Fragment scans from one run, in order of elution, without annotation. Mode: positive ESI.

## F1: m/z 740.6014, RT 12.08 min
STRONG [> 30 %]: 239.054
MEDIUM [5–30 %]: 221.047,240.053,241.068,257.066,258.071,461.214,599.490,633.436,738.421

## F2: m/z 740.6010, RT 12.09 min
STRONG [> 30 %]: 239.056
MEDIUM [5–30 %]: 221.042,229.155,240.062,257.061,306.279,551.509,599.506,601.508,738.764

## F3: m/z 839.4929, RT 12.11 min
STRONG [> 30 %]: 839.484
MEDIUM [5–30 %]: 226.956,274.146,318.136,408.774,423.984,613.486,730.539,730.597,739.426

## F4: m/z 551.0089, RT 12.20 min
STRONG [> 30 %]: 341.852,367.455,369.150,385.467,398.468,415.966,454.475,471.973,509.719,524.034

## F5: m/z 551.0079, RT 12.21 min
STRONG [> 30 %]: 186.954,385.473,397.970,425.978,431.491,432.458,442.979,450.459,462.974,545.966

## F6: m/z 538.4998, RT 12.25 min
STRONG [> 30 %]: 184.226,214.917,314.307,403.773,412.205,424.468,440.826,480.487,497.478,506.209

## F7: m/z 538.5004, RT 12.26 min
STRONG [> 30 %]: 341.995,349.090,350.896,381.835,414.234,431.465,449.195,460.269,480.472,504.497

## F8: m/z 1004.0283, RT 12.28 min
STRONG [> 30 %]: 230.891,284.920,944.002,944.993
MEDIUM [5–30 %]: 250.937,262.059,449.042,842.526,922.018,923.008

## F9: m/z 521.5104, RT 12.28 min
STRONG [> 30 %]: 384.407,386.475,395.484,395.989,424.475,433.480,451.512,480.481
MEDIUM [5–30 %]: 451.981,507.498

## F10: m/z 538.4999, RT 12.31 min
STRONG [> 30 %]: 237.881,250.932,255.908,353.302,353.770,373.252,404.738,450.244,465.272,491.678

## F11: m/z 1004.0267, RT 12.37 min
STRONG [> 30 %]: 943.989
MEDIUM [5–30 %]: 250.915,438.882,459.890,523.483,789.305,922.996,944.984,945.038,1001.950

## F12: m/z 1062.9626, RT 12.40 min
STRONG [> 30 %]: 922.008,1021.936,1039.940,1040.938
MEDIUM [5–30 %]: 493.786,899.022,977.945,995.985,1015.002,1025.228

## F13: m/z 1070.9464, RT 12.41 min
STRONG [> 30 %]: 921.998,1011.911,1012.930,1029.917,1031.905,1047.945
MEDIUM [5–30 %]: 508.219,807.959,1013.917,1068.993

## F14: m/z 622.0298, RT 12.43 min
STRONG [> 30 %]: 622.025
MEDIUM [5–30 %]: 289.928,328.839,333.957,379.304,415.653,448.947,503.731,511.425,518.655

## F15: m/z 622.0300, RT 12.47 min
STRONG [> 30 %]: 622.026
MEDIUM [5–30 %]: 391.959,435.226,460.866,475.994,477.998,500.871,518.681,541.439,562.653

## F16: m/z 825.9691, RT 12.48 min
STRONG [> 30 %]: 825.975
MEDIUM [5–30 %]: 294.929,295.217,387.058,396.860,537.304,574.471,602.671,611.775,685.691

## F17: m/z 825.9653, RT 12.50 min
STRONG [> 30 %]: 825.967
MEDIUM [5–30 %]: 251.135,251.937,338.108,460.398,526.702,548.786,556.891,637.852,693.945

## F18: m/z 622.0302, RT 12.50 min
STRONG [> 30 %]: 622.031
MEDIUM [5–30 %]: 207.163,368.943,426.656,443.736,450.886,467.797,475.997,477.993,506.735

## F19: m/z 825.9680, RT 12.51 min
STRONG [> 30 %]: 825.968
MEDIUM [5–30 %]: 290.802,321.899,385.946,472.880,525.031,656.121,711.197,711.598,728.322

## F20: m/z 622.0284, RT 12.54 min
STRONG [> 30 %]: 622.030
MEDIUM [5–30 %]: 267.947,331.216,331.949,341.820,341.848,358.803,432.714,440.895,466.826

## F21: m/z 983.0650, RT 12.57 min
STRONG [> 30 %]: 922.004,944.001
MEDIUM [5–30 %]: 371.898,415.035,459.881,495.413,526.519,746.508,918.139,923.011

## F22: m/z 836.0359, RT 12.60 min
STRONG [> 30 %]: 808.000,836.025
MEDIUM [5–30 %]: 413.899,475.849,602.874,640.406,696.863,707.135,713.354,789.975

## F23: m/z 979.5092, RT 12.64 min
STRONG [> 30 %]: 922.008,923.006
MEDIUM [5–30 %]: 355.068,440.963,480.479,516.492,919.731,922.077,924.018,935.931

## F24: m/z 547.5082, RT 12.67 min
STRONG [> 30 %]: 243.927,250.949,271.132,379.874,433.963,441.496,455.207,462.485,464.310,465.359

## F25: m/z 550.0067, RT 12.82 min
STRONG [> 30 %]: 201.043,207.964,314.935,339.969,357.235,404.489,427.011,433.943,481.941,523.948

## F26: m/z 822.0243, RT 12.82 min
STRONG [> 30 %]: 318.928,445.965,463.068,510.792,513.266,523.792,527.215,599.861,642.357,689.999

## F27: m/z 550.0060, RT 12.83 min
STRONG [> 30 %]: 229.970,315.930,380.798,386.457,389.364,424.486,430.887,432.001,507.855,531.285

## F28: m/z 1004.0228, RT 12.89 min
STRONG [> 30 %]: 943.996,944.986
MEDIUM [5–30 %]: 295.151,350.939,486.995,738.914,778.096,853.720,944.115,945.990

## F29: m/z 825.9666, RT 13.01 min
STRONG [> 30 %]: 825.974
MEDIUM [5–30 %]: 520.891,645.022,656.836,679.729,685.825,693.937,747.019,822.023,823.008

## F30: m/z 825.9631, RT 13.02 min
STRONG [> 30 %]: 825.960
MEDIUM [5–30 %]: 383.931,499.815,556.923,597.603,600.832,648.714,822.021,823.160,824.028

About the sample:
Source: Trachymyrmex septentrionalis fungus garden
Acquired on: maXis
Study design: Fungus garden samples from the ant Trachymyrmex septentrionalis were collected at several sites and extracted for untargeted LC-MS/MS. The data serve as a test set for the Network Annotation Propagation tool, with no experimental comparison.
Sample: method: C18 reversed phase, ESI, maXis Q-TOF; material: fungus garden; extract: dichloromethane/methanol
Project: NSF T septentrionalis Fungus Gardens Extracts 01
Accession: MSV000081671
